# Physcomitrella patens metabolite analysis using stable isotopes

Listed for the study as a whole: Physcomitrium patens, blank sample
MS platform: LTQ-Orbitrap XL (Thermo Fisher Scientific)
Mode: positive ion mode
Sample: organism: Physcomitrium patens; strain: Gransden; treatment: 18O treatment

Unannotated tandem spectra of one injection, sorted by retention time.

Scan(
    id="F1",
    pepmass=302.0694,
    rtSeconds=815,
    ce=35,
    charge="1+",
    mz_array=np.array([122.0867, 181.1286, 210.0090, 239.0062, 256.0698, 257.2780, 260.8833, 278.7422, 284.0988, 285.2197, 286.1730]),
    intensity_array=np.array([999, 219, 28, 28, 55, 21, 121, 57, 117, 44, 36])
)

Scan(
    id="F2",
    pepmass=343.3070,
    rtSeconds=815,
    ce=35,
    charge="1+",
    mz_array=np.array([213.1070, 228.2263, 255.2501, 256.2936, 267.3278, 283.6915, 284.3498, 297.1779, 301.8969, 325.1191]),
    intensity_array=np.array([22, 123, 246, 56, 45, 123, 999, 28, 83, 109])
)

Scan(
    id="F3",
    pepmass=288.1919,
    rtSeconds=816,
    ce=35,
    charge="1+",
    mz_array=np.array([114.1221, 247.0427, 269.2075, 270.1145, 271.0817]),
    intensity_array=np.array([999, 44, 25, 32, 66])
)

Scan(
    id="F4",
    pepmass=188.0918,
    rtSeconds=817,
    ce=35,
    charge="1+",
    mz_array=np.array([170.0401]),
    intensity_array=np.array([999])
)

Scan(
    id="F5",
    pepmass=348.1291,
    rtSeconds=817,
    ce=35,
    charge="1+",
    mz_array=np.array([123.0440, 151.0415, 169.0109, 180.1143, 186.0015, 235.1202, 275.9380, 329.7823, 330.7713]),
    intensity_array=np.array([151, 241, 999, 97, 87, 26, 24, 27, 85])
)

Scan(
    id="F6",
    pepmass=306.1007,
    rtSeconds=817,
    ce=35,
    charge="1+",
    mz_array=np.array([144.0728]),
    intensity_array=np.array([999])
)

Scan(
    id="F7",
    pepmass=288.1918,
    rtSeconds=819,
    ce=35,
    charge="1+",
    mz_array=np.array([114.1085, 115.1473, 246.8452, 271.0887]),
    intensity_array=np.array([999, 68, 25, 35])
)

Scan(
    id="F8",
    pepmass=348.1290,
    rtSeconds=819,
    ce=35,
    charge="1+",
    mz_array=np.array([123.1469, 150.9904, 169.0016, 180.0709, 186.0784, 235.1710, 294.9760, 329.9195]),
    intensity_array=np.array([163, 212, 999, 113, 83, 23, 20, 20])
)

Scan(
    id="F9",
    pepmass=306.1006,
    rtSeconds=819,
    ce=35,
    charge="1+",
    mz_array=np.array([144.0480]),
    intensity_array=np.array([999])
)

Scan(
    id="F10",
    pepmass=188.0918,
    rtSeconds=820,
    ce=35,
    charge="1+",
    mz_array=np.array([170.1262]),
    intensity_array=np.array([999])
)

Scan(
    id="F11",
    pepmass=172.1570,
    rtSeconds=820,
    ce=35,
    mz_array=np.array([60.0894, 72.0865, 72.9838, 84.1017, 114.1202, 124.0532, 128.0838, 130.9322, 147.0219, 148.1957, 148.8344, 154.1668, 166.0122, 167.0608, 168.1583]),
    intensity_array=np.array([217, 999, 60, 123, 43, 42, 28, 502, 29, 287, 42, 216, 107, 29, 42])
)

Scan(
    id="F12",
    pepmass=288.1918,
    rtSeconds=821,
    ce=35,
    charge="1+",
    mz_array=np.array([114.1113, 271.0966]),
    intensity_array=np.array([999, 31])
)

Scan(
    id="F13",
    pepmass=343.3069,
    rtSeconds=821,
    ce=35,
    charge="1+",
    mz_array=np.array([168.1105, 196.1473, 212.1533, 213.2042, 227.2107, 228.2834, 255.1664, 256.2539, 267.3234, 284.1797, 325.1061]),
    intensity_array=np.array([24, 30, 37, 45, 364, 96, 259, 46, 82, 999, 25])
)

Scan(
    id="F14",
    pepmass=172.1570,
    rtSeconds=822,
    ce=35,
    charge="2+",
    mz_array=np.array([55.0434, 72.0992, 89.0214, 142.6848, 163.7010, 227.2916, 255.1069, 272.2631]),
    intensity_array=np.array([25, 24, 22, 134, 999, 22, 102, 147])
)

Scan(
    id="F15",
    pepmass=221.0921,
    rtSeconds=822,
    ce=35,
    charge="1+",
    mz_array=np.array([175.1809, 177.1646, 203.1152, 204.1565]),
    intensity_array=np.array([427, 25, 999, 22])
)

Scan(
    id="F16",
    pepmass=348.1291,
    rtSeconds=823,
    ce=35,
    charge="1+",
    mz_array=np.array([123.0745, 151.1855, 169.1157, 180.0761, 186.0061, 235.1183, 330.0642, 330.9174]),
    intensity_array=np.array([155, 211, 999, 87, 84, 31, 33, 46])
)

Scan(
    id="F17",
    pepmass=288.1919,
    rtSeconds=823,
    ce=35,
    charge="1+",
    mz_array=np.array([114.1369, 246.9629, 271.1140]),
    intensity_array=np.array([999, 31, 49])
)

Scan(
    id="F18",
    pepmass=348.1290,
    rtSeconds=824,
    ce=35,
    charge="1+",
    mz_array=np.array([123.1172, 151.0796, 169.1323, 180.1455, 185.9566, 235.1351]),
    intensity_array=np.array([140, 217, 999, 112, 80, 20])
)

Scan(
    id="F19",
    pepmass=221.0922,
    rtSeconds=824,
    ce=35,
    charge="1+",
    mz_array=np.array([175.1161, 177.0633, 192.9960, 203.0940, 204.1191]),
    intensity_array=np.array([402, 53, 33, 999, 30])
)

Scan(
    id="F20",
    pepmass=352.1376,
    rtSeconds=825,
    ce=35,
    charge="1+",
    mz_array=np.array([125.0669, 153.1169, 155.1002, 171.0824, 173.0440, 180.0419, 190.0402, 222.1148, 223.0864, 239.0687, 280.9442, 299.1700, 311.2053, 334.1947, 335.0598]),
    intensity_array=np.array([171, 125, 129, 63, 999, 93, 107, 60, 99, 31, 21, 21, 29, 220, 38])
)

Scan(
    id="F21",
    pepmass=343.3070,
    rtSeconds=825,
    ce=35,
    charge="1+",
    mz_array=np.array([100.0219, 195.9998, 213.2379, 227.2587, 228.1816, 241.2435, 255.1580, 256.2029, 267.3232, 269.1812, 284.2559, 297.0590, 302.0095, 325.0480]),
    intensity_array=np.array([29, 42, 37, 239, 153, 24, 217, 52, 30, 27, 999, 22, 33, 50])
)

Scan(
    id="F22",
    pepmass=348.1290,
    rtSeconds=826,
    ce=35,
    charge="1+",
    mz_array=np.array([123.0640, 151.0686, 169.0363, 170.0943, 180.0269, 186.0510, 235.0871, 328.9382, 330.0014, 330.9156]),
    intensity_array=np.array([147, 253, 999, 49, 90, 83, 32, 25, 36, 58])
)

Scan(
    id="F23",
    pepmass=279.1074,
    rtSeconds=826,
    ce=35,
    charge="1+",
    mz_array=np.array([99.0893, 117.0758, 149.1004, 167.1421, 193.0949, 201.1687, 204.9023, 206.2333, 207.0408, 221.2431, 233.1695, 235.0253, 237.8370, 249.2101, 251.2175, 258.9154, 261.0406]),
    intensity_array=np.array([41, 200, 91, 107, 33, 69, 601, 21, 126, 41, 36, 51, 390, 30, 33, 21, 999])
)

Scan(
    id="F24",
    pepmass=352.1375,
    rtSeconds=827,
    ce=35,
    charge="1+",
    mz_array=np.array([125.1463, 153.0862, 155.0864, 171.1204, 173.0144, 180.0106, 190.1002, 222.1176, 223.2513, 239.1332, 311.1096, 334.2062, 335.1118, 337.0161]),
    intensity_array=np.array([144, 113, 106, 56, 999, 102, 108, 25, 146, 27, 53, 361, 22, 21])
)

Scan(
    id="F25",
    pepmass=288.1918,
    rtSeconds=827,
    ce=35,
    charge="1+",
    mz_array=np.array([114.1069, 246.9799, 270.0690, 271.1215, 272.9910]),
    intensity_array=np.array([999, 74, 39, 44, 29])
)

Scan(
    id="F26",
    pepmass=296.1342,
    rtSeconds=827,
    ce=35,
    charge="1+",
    mz_array=np.array([250.0067, 251.1241, 255.0202, 260.9773, 278.1909, 278.9241, 287.0768]),
    intensity_array=np.array([24, 53, 74, 103, 315, 999, 36])
)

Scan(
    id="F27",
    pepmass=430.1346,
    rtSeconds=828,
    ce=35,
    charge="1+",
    mz_array=np.array([136.1220, 147.1215, 165.0243, 166.0477, 182.0991, 183.0638, 224.1724, 267.0852, 272.2997, 332.1354, 333.1097, 341.0831, 342.1078, 344.2451, 350.2086, 368.2658, 384.0984, 385.1333, 394.1966, 395.1790, 412.1205, 413.1347]),
    intensity_array=np.array([85, 66, 268, 61, 999, 76, 121, 84, 20, 25, 25, 50, 21, 69, 54, 58, 177, 52, 203, 71, 437, 107])
)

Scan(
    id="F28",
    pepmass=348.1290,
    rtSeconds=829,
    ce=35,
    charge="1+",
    mz_array=np.array([123.0676, 151.1528, 169.0343, 180.0352, 186.1197, 235.0674, 275.7872, 329.9983, 330.7330]),
    intensity_array=np.array([143, 214, 999, 107, 96, 22, 22, 54, 62])
)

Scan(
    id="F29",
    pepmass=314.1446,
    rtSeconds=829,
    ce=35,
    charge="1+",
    mz_array=np.array([135.0334, 272.7940, 286.0560, 296.7143]),
    intensity_array=np.array([361, 39, 24, 999])
)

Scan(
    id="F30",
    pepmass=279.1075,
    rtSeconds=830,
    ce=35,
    mz_array=np.array([117.0883, 149.0733, 167.0107, 190.1467, 193.2124, 201.1890, 204.8773, 206.9213, 219.2592, 221.1022, 222.9943, 232.0483, 233.2832, 235.1814, 237.7962, 250.7559, 253.2100, 255.2219, 255.8813, 261.0085, 263.0447, 270.0020]),
    intensity_array=np.array([150, 137, 136, 25, 76, 92, 999, 244, 30, 44, 25, 22, 33, 73, 965, 38, 25, 28, 61, 720, 47, 32])
)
